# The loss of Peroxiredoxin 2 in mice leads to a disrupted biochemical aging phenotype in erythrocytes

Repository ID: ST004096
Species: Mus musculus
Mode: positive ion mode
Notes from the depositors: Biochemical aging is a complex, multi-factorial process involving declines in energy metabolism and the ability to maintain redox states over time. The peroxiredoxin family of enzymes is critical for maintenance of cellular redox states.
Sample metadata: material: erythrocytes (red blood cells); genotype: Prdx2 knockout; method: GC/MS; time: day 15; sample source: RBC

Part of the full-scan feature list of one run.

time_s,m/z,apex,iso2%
883,218.3,6.2e5,-
883,153.2,5.0e5,-
883,358.2,3.9e5,-
883,302.4,3.8e5,-
883,128.5,3.1e6,-
883,220.3,5.3e5,-
883,179.2,5.1e5,-
883,311.4,3.2e5,-
883,154.2,3.1e5,-
883,351.5,2.9e5,-
883,180.3,2.6e5,-
883,129.1,2.5e7,20
883,73.0,1.5e7,-
883,329.4,1.5e7,4
883,75.0,1.1e7,-
883,368.4,7.9e6,5
883,121.1,7.2e6,-
883,95.1,6.8e6,-
883,119.1,6.8e6,-
883,81.1,6.2e6,-
883,57.1,6.1e6,7
883,353.3,5.6e6,5
883,107.1,5.3e6,-
883,145.2,5.3e6,-
883,55.1,5.3e6,-
883,69.1,4.9e6,-
883,328.4,4.7e6,-
883,133.1,4.1e6,-
883,71.1,4.1e6,-
883,159.1,3.9e6,-
883,120.1,3.9e6,-
883,147.2,3.9e6,-
883,93.1,3.7e6,-
883,91.1,3.6e6,-
883,79.1,3.6e6,-
883,109.1,3.5e6,-
883,213.2,3.2e6,-
883,247.3,3.2e6,7
883,161.2,3.1e6,-
883,143.1,3.1e6,-
883,135.1,3.1e6,-
883,67.1,3.0e6,-
883,255.2,3.0e6,12
883,83.1,2.8e6,26
883,160.2,2.5e6,-
883,128.1,2.4e6,-
883,458.4,2.4e6,8
883,123.1,2.3e6,-
883,327.3,2.1e6,-
883,146.2,2.1e6,-
883,97.1,2.1e6,-
883,163.2,2.0e6,-
883,149.2,1.9e6,-
883,173.2,1.8e6,-
883,132.1,1.7e6,-
883,203.2,1.7e6,-
883,275.3,1.7e6,-
883,157.1,1.7e6,-
883,144.2,1.6e6,-
883,217.3,1.6e6,-
883,106.1,1.6e6,-
883,219.2,1.5e6,-
883,134.2,1.5e6,-
883,77.0,1.5e6,-
883,94.1,1.5e6,-
883,118.2,1.5e6,-
883,199.2,1.5e6,-
883,122.2,1.4e6,-
883,443.4,1.4e6,10
883,175.2,1.4e6,-
883,148.2,1.3e6,-
883,215.2,1.3e6,-
883,158.2,1.3e6,-
883,111.1,1.3e6,-
883,92.1,1.3e6,-
883,233.3,1.3e6,23
883,108.1,1.2e6,-
883,56.2,1.1e6,-
883,201.2,1.1e6,-
883,189.2,1.0e6,-
883,142.2,1.0e6,-
883,177.2,1.0e6,-
883,171.1,1.0e6,-
883,205.2,9.9e5,-
883,185.2,9.9e5,-
883,301.3,9.9e5,-
883,80.1,9.9e5,-
883,245.3,9.4e5,-
883,115.1,9.3e5,-
883,110.2,9.2e5,-
883,127.1,9.2e5,-
883,137.2,9.1e5,-
883,214.2,8.7e5,-
883,68.2,8.5e5,-
883,206.3,8.3e5,-
883,259.3,8.0e5,-
883,326.5,8.0e5,-
883,274.3,7.9e5,-
883,70.2,7.9e5,-
883,229.3,7.8e5,-
